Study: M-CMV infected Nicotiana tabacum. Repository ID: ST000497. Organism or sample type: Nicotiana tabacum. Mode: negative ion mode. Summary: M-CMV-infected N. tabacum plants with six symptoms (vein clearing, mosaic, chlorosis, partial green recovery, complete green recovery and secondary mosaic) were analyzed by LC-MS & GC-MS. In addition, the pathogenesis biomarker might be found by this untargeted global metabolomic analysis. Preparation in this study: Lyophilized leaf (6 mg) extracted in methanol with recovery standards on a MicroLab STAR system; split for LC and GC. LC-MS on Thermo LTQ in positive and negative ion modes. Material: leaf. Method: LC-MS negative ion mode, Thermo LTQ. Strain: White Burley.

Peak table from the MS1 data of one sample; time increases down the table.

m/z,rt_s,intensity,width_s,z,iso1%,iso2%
403.2,117,1.1e3,2,-,-,-
551.2,117,1.1e3,2,1,21,-
243.1,118,3.2e3,2,-,-,-
208.1,118,1.1e3,3,-,-,-
326.2,118,7.5e2,4,-,-,-
544.1,118,7.1e2,2,-,-,-
265.1,119,3.0e3,3,-,-,-
515.3,119,1.6e3,2,-,-,-
335.1,119,1.2e3,2,-,-,-
257.2,119,1.0e3,11,-,-,-
419.3,119,8.0e2,3,-,-,-
327.2,119,4.8e3,2,1,17,22
331.1,119,2.4e3,3,1,12,-
266.1,119,2.1e3,2,-,-,-
206.2,120,8.2e2,4,-,-,-
316.5,120,7.4e2,3,-,-,-
504.2,120,2.0e3,2,1,40,-
278.2,121,3.7e3,2,-,-,-
431.0,121,8.7e2,3,-,-,-
377.2,121,8.7e2,4,-,-,-
506.3,121,8.1e2,2,1,42,-
241.2,121,5.7e3,2,-,-,-
401.1,121,1.9e3,2,1,26,-
242.2,121,1.7e3,2,-,-,-
226.1,121,1.2e3,4,-,-,-
353.1,122,9.7e2,8,-,-,-
345.1,122,1.1e3,3,-,-,-
275.0,122,9.2e2,4,-,-,-
359.2,122,9.1e2,3,-,-,-
251.1,123,2.5e3,2,-,-,-
111.1,123,2.3e3,15,-,-,-
287.2,123,1.1e3,4,-,-,-
277.2,123,8.1e2,10,-,-,-
319.5,123,8.0e2,7,-,-,-
286.3,124,1.3e3,4,-,-,-
258.2,124,1.2e3,3,-,-,-
489.2,124,9.3e2,2,-,-,-
373.1,124,7.9e2,7,-,-,-
504.2,124,2.6e3,2,1,29,-
382.1,124,2.3e3,2,1,29,28
453.9,124,2.1e3,2,1,40,-
98.1,124,2.1e3,25,-,-,-
292.1,124,1.7e3,2,-,-,-
407.3,124,1.4e3,2,1,40,-
234.0,124,7.4e2,5,-,-,-
449.3,125,1.9e3,2,-,-,-
224.0,125,7.8e2,3,-,-,-
216.1,125,7.3e2,2,-,-,-
499.3,125,7.1e2,2,-,-,-
156.1,125,1.3e3,5,-,-,-
403.3,125,9.5e2,4,-,-,-
347.1,125,8.4e2,6,-,-,-
236.1,125,7.3e2,4,-,-,-
411.2,126,1.3e3,3,-,-,-
132.2,126,5.8e3,4,-,-,-
610.1,126,7.5e2,2,-,-,-
450.8,126,7.1e2,3,-,-,-
544.0,127,1.5e3,2,1,37,-
359.1,127,9.8e2,3,1,28,-
261.0,127,9.5e2,6,-,-,-
506.2,127,8.2e2,2,-,-,-
339.1,127,7.9e2,5,-,-,-
289.1,127,3.2e3,2,-,-,-
182.0,127,2.8e3,3,-,-,-
592.2,127,9.8e2,2,1,51,29
315.0,127,9.5e2,11,-,-,-
337.1,127,9.4e2,2,-,-,-
344.2,127,8.3e2,3,-,-,-
221.1,128,1.2e3,9,-,-,-
267.1,128,1.5e3,3,-,-,-
288.2,129,8.4e2,3,-,-,-
401.3,129,7.1e2,6,-,-,-
188.1,129,6.1e3,2,-,-,-
367.2,129,5.9e3,1,1,19,18
259.1,129,1.2e3,3,-,-,-
272.2,129,9.7e2,2,-,-,-
349.2,129,8.1e2,2,-,-,-
290.2,129,7.8e2,3,-,-,-
292.0,130,4.4e3,2,1,26,-
106.2,130,2.6e3,3,-,-,-
529.3,130,2.5e3,2,1,31,-
231.1,130,2.1e3,2,-,-,-
249.1,130,1.6e3,4,-,-,-
628.0,130,6.1e3,3,1,14,-
201.3,130,5.7e3,2,-,-,-
664.4,130,3.3e3,2,1,41,-
856.3,130,2.6e3,2,1,64,-
248.1,130,2.6e3,3,-,-,-
623.9,130,1.9e3,2,-,-,-
858.1,130,1.9e3,3,-,-,-
331.1,130,1.7e3,3,-,-,-
457.3,130,1.5e3,2,-,-,-
835.7,130,1.5e3,3,-,-,-
202.2,130,1.5e3,2,-,-,-
263.3,130,1.4e3,2,-,-,-
621.5,130,1.4e3,4,-,-,-
414.4,130,1.3e3,2,-,-,-
859.4,130,1.1e3,2,-,-,-
308.1,130,1.1e3,5,-,-,-
271.1,130,1.1e3,6,-,-,-
268.1,130,1.0e3,2,-,-,-
262.2,130,1.0e3,3,-,-,-
330.3,130,9.7e2,3,-,-,-
309.9,130,9.4e2,4,-,-,-
409.9,130,9.4e2,2,-,-,-
446.2,130,9.3e2,2,-,-,-
244.1,130,7.5e2,4,-,-,-
653.4,130,7.1e2,1,-,-,-
647.5,130,6.9e3,3,-,-,-
455.3,130,3.9e3,2,1,44,-
253.1,130,3.3e3,2,-,-,-
321.3,130,1.3e3,3,-,-,-
663.6,130,1.3e3,3,-,-,-
645.8,130,8.9e2,4,-,-,-
438.2,131,3.2e3,3,-,-,-
220.2,131,2.4e3,2,-,-,-
302.1,131,2.4e3,2,1,19,-
265.9,131,1.8e3,3,-,-,-
222.2,131,1.6e3,9,-,-,-
258.2,131,1.4e3,5,-,-,-
246.2,131,1.2e3,9,-,-,-
412.1,131,9.9e2,3,-,-,-
280.0,131,9.1e2,3,-,-,-
437.4,131,8.6e2,3,-,-,-
509.2,131,7.2e2,2,-,-,-
453.9,131,2.6e3,1,-,-,-
264.3,131,7.5e2,7,-,-,-
251.1,132,2.1e3,2,-,-,-
335.2,132,7.4e2,3,1,32,-
386.3,132,1.7e3,2,1,39,-
451.2,132,9.6e2,3,-,-,-
314.2,132,7.2e2,3,-,-,-
288.9,133,5.8e3,2,1,18,-
423.1,133,2.7e3,2,1,30,14
245.2,133,2.5e3,2,-,-,-
411.1,134,1.1e3,3,-,-,-
86.2,134,8.8e2,4,-,-,-
339.2,134,7.2e2,5,-,-,-
404.3,134,7.2e2,6,-,-,-
265.0,135,1.8e3,2,-,-,-
286.2,135,8.5e2,7,-,-,-
289.1,135,3.2e3,3,-,-,-
160.2,135,1.8e3,3,-,-,-
422.2,135,8.3e2,4,-,-,-
292.2,136,1.1e3,3,-,-,-
288.3,136,8.5e2,6,-,-,-
238.2,136,7.9e2,2,-,-,-
251.1,136,2.0e3,3,-,-,-
417.3,136,1.8e3,3,-,-,-
461.3,136,1.0e3,1,-,-,-
361.3,136,9.3e2,4,-,-,-
192.1,137,1.1e3,5,-,-,-
277.0,137,1.1e3,6,-,-,-
217.1,137,1.0e3,2,-,-,-
206.0,137,9.3e2,5,-,-,-
360.3,137,7.9e2,5,-,-,-
390.1,137,4.5e3,1,1,38,17
429.6,137,2.1e3,1,-,-,-
407.2,137,2.1e3,3,1,29,21
737.0,137,2.0e3,4,1,39,-
350.2,137,1.9e3,2,-,-,-
431.2,137,1.8e3,3,-,-,-
111.0,137,1.4e3,5,-,-,-
389.3,137,1.4e3,5,-,-,-
430.5,137,1.2e3,3,-,-,-
415.2,137,1.0e3,3,-,-,-
536.3,137,1.0e3,3,-,-,-
414.1,137,9.8e2,3,-,-,-
363.2,137,8.4e2,2,-,-,-
178.2,138,2.3e3,3,-,-,-
218.1,138,1.7e3,2,-,-,-
268.1,138,1.5e3,3,-,-,-
644.3,138,1.5e3,2,-,-,-
270.2,138,1.0e3,3,-,-,-
433.2,138,8.5e2,4,-,-,-
337.2,138,3.9e3,2,1,29,-
222.6,138,2.8e3,8,-,-,-
385.2,138,2.3e3,2,-,-,-
592.1,138,2.3e3,2,1,36,-
398.9,138,1.4e3,2,1,38,-
388.4,138,1.3e3,2,-,-,-
317.4,138,9.1e2,15,-,-,-
236.2,138,8.8e2,6,-,-,-
330.1,138,7.8e2,4,-,-,-
321.3,139,1.4e3,3,-,-,-
355.1,139,7.1e2,5,-,-,-
455.2,139,2.2e3,2,-,-,-
343.2,139,1.0e3,4,-,-,-
393.2,140,1.3e3,3,1,28,-
403.3,140,8.4e2,6,-,-,-
323.2,140,9.8e2,3,-,-,-
329.1,140,7.3e2,3,-,-,-
307.2,141,6.3e3,2,1,18,-
279.1,141,4.5e3,3,1,21,-
265.2,141,2.8e3,2,1,18,-
784.3,141,2.5e3,3,1,31,-
417.3,141,2.3e3,3,-,-,-
289.2,141,1.3e3,2,-,-,-
359.2,141,1.3e3,3,-,-,-
418.3,141,1.1e3,5,-,-,-
272.2,141,9.5e2,4,-,-,-
416.5,141,7.0e2,2,-,-,-
228.1,142,8.9e2,12,-,-,-
529.5,142,7.2e2,3,-,-,-
551.3,142,7.0e2,3,-,-,-
458.3,143,1.1e3,2,-,-,-
547.7,143,9.5e2,3,-,-,-
356.3,143,9.2e2,2,-,-,-
377.2,143,8.9e2,3,-,-,-
407.1,143,7.8e2,5,-,-,-
759.2,144,1.9e3,4,-,-,-
431.2,144,1.5e3,2,-,-,-
414.1,144,1.2e3,2,-,-,-
471.2,144,1.0e3,4,-,-,-
406.1,144,9.1e2,3,-,-,-
366.3,144,9.1e2,7,-,-,-
392.1,144,8.6e2,2,-,-,-
390.2,144,3.8e3,3,-,-,-
323.0,144,3.1e3,2,1,13,-
429.9,144,1.5e3,3,-,-,-
206.3,144,1.1e3,12,-,-,-
419.3,144,1.1e3,2,-,-,-
342.3,144,7.7e2,2,-,-,-
111.2,145,2.8e3,11,-,-,-
667.4,145,1.2e3,1,-,-,-
383.2,146,9.1e2,3,-,-,-
460.3,146,7.6e2,2,-,-,-
400.3,146,7.1e2,7,-,-,-
441.1,146,7.9e2,3,-,-,-
486.3,147,2.2e3,3,1,38,-
433.2,147,1.3e3,2,-,-,-
239.0,148,1.6e3,10,-,-,-
819.1,148,1.4e3,2,-,-,-
565.6,148,7.7e2,7,-,-,-
226.1,148,7.0e2,3,-,-,-
421.1,148,5.3e3,2,1,24,-
298.2,148,2.8e3,2,-,-,-
228.2,148,1.3e3,32,-,-,-
235.1,149,1.7e3,2,-,-,-
393.3,149,1.4e3,2,-,-,-
533.1,149,1.3e3,3,-,-,-
306.2,149,8.4e2,3,-,-,-
314.2,149,7.9e2,17,-,-,-
284.2,149,2.5e3,3,-,-,-
515.0,149,1.9e3,2,1,35,-
397.2,149,1.4e3,2,-,-,-
361.2,149,1.2e3,6,-,-,-
327.1,149,7.2e2,15,-,-,-
323.2,150,1.8e3,3,-,-,-
375.3,150,1.1e3,2,-,-,-
325.2,150,7.8e2,9,-,-,-
349.2,150,4.6e3,5,1,37,-
391.0,150,1.2e3,2,-,-,-
373.1,150,1.1e3,6,-,-,-
472.9,150,8.2e2,2,-,-,-
326.0,150,7.3e2,4,-,-,-
412.7,150,7.0e2,2,-,-,-
414.1,150,7.0e2,2,-,-,-
349.0,151,2.7e3,2,-,-,-
417.3,151,2.4e3,3,1,42,-
416.4,151,1.3e3,2,-,-,-
430.3,151,1.1e3,3,-,-,-
405.2,151,8.0e2,4,-,-,-
222.8,151,2.0e3,25,-,-,-
520.7,151,9.4e2,3,-,-,-
216.4,151,8.1e2,4,-,-,-
246.0,151,7.1e2,11,-,-,-
521.2,152,2.6e3,2,1,48,20
316.4,152,7.7e2,5,-,-,-
111.1,152,2.4e3,3,-,-,-
356.2,152,1.3e3,3,-,-,-
423.2,152,1.0e3,3,-,-,-
465.4,153,9.5e2,6,-,-,-
344.3,153,1.6e3,2,-,-,-
458.4,153,1.0e3,3,1,43,-
86.1,153,9.7e2,20,-,-,-
319.5,153,7.9e2,3,-,-,-
439.3,153,7.2e2,6,-,-,-
504.4,153,7.2e2,4,-,-,-
261.1,153,3.7e3,2,1,14,-
367.2,154,5.7e3,2,-,-,-
368.2,154,2.5e3,2,-,-,-
433.3,154,1.8e3,2,-,-,-
397.2,154,1.6e3,2,1,37,-
319.8,154,1.1e3,4,-,-,-
449.2,154,9.2e2,1,-,-,-
345.1,154,8.1e2,4,-,-,-
420.3,154,7.8e2,2,-,-,-
258.5,154,7.7e2,4,-,-,-
389.0,154,7.6e2,17,-,-,-
361.0,154,1.7e3,2,-,-,-
714.3,154,1.7e3,3,1,47,-
365.2,154,1.7e3,2,-,-,-
416.1,154,8.0e2,2,-,-,-
125.1,155,6.0e3,3,-,-,-
713.7,155,1.3e3,3,-,-,-
366.2,155,8.8e2,2,-,-,-
475.3,155,8.1e2,4,-,-,-
362.7,155,8.0e2,6,-,-,-
200.1,155,2.0e3,2,-,-,-
570.8,155,1.0e3,3,-,-,-
499.3,156,2.8e3,2,1,48,19
219.1,156,2.1e3,10,-,-,-
233.1,156,1.1e3,15,-,-,-
246.4,156,7.1e2,4,-,-,-
419.2,156,9.9e2,3,-,-,-
405.1,157,1.6e3,4,-,-,-
404.3,157,8.2e2,4,-,-,-
372.2,157,7.3e2,9,-,-,-
214.1,157,2.7e3,4,-,-,-
215.1,157,2.3e3,2,-,-,-
405.3,157,1.7e3,4,-,-,-
275.8,157,1.2e3,2,-,-,-
348.9,157,7.7e2,4,-,-,-
553.0,158,9.8e2,3,-,-,-
429.2,158,8.2e2,3,-,-,-
266.2,158,7.5e2,2,-,-,-
464.5,158,7.3e2,3,-,-,-
342.2,158,5.2e3,2,1,20,-
265.1,158,2.1e3,3,-,-,-
371.2,158,2.1e3,2,-,-,-
351.1,158,1.6e3,3,-,-,-
390.6,158,7.3e2,6,-,-,-
224.1,158,7.3e2,11,-,-,-
252.0,158,7.1e2,9,-,-,-
160.2,159,1.4e3,11,-,-,-
354.8,159,2.0e3,2,1,19,24
375.2,159,1.2e3,3,1,32,-
370.3,159,9.4e2,2,-,-,-
523.2,159,9.1e2,2,-,-,-
387.1,159,8.0e2,17,-,-,-
435.2,160,1.5e3,3,-,-,-
526.2,160,1.2e3,2,1,47,-
335.2,160,1.0e3,4,-,-,-
311.2,160,9.0e2,4,-,-,-
330.8,160,7.3e2,5,-,-,-
243.1,160,2.2e3,2,-,-,-
365.2,161,2.4e3,2,-,-,-
467.3,161,2.1e3,2,-,-,-
320.1,161,5.1e3,2,-,-,-
431.2,161,1.5e3,2,-,-,-
341.2,161,1.3e3,2,-,-,-
377.1,161,7.1e2,11,-,-,-
222.2,162,1.9e3,3,-,-,-
407.2,162,1.3e3,2,-,-,-
235.1,162,4.3e3,2,1,27,-
111.2,162,3.5e3,9,-,-,-
465.2,162,1.1e3,3,1,43,-
517.1,162,8.9e2,2,-,-,-
358.2,162,7.9e2,5,-,-,-
278.6,162,7.5e2,4,-,-,-
434.2,162,7.2e2,11,-,-,-
305.0,163,2.0e3,3,-,-,-
318.5,163,1.7e3,2,-,-,-
619.1,163,1.2e3,2,1,61,-
357.1,163,1.0e3,6,-,-,-
415.2,163,2.8e3,3,1,36,-
271.1,163,2.6e3,2,-,-,-
86.1,163,1.1e3,11,-,-,-
475.2,163,7.9e2,4,-,-,-
345.2,164,1.1e3,3,-,-,-
458.5,164,8.4e2,4,-,-,-
418.5,164,9.1e2,2,-,-,-
937.3,164,8.9e2,2,-,-,-
532.9,164,7.1e2,5,-,-,-
417.3,165,1.2e3,4,-,-,-
396.6,165,8.1e2,8,-,-,-
236.8,165,5.8e3,2,1,10,-
389.2,165,3.8e3,2,-,-,-
367.3,165,2.3e3,4,1,38,-
359.1,165,9.4e2,3,-,-,-
243.1,166,3.5e3,2,-,-,-
351.2,166,1.4e3,3,1,39,-
259.2,166,1.3e3,2,-,-,-
350.3,166,1.0e3,4,-,-,-
683.1,166,5.6e3,1,1,33,11
291.2,166,1.4e3,3,-,-,-
535.3,166,1.0e3,3,-,-,-
704.9,166,8.3e2,3,-,-,-
316.9,166,7.2e2,6,-,-,-
347.1,167,2.5e3,2,1,36,-
275.1,167,1.1e3,8,-,-,-
266.6,167,1.1e3,5,-,-,-
258.3,167,9.1e2,8,-,-,-
349.3,167,8.5e2,9,-,-,-
428.5,167,8.1e2,4,-,-,-
388.5,167,7.4e2,6,-,-,-
472.4,167,7.3e3,2,1,29,11
146.0,167,5.6e3,45,-,-,-
500.9,167,1.2e3,3,-,-,-
586.5,167,7.3e2,5,-,-,-
494.1,167,7.3e2,5,-,-,-
549.2,168,1.4e3,2,-,-,-
441.1,168,1.3e3,3,-,-,-
586.1,168,7.5e2,10,-,-,-
282.2,168,7.2e2,7,-,-,-
293.1,168,1.0e3,7,-,-,-
425.2,168,8.7e2,5,-,-,-
379.3,168,7.2e2,5,-,-,-
697.1,169,5.2e3,2,-,-,-
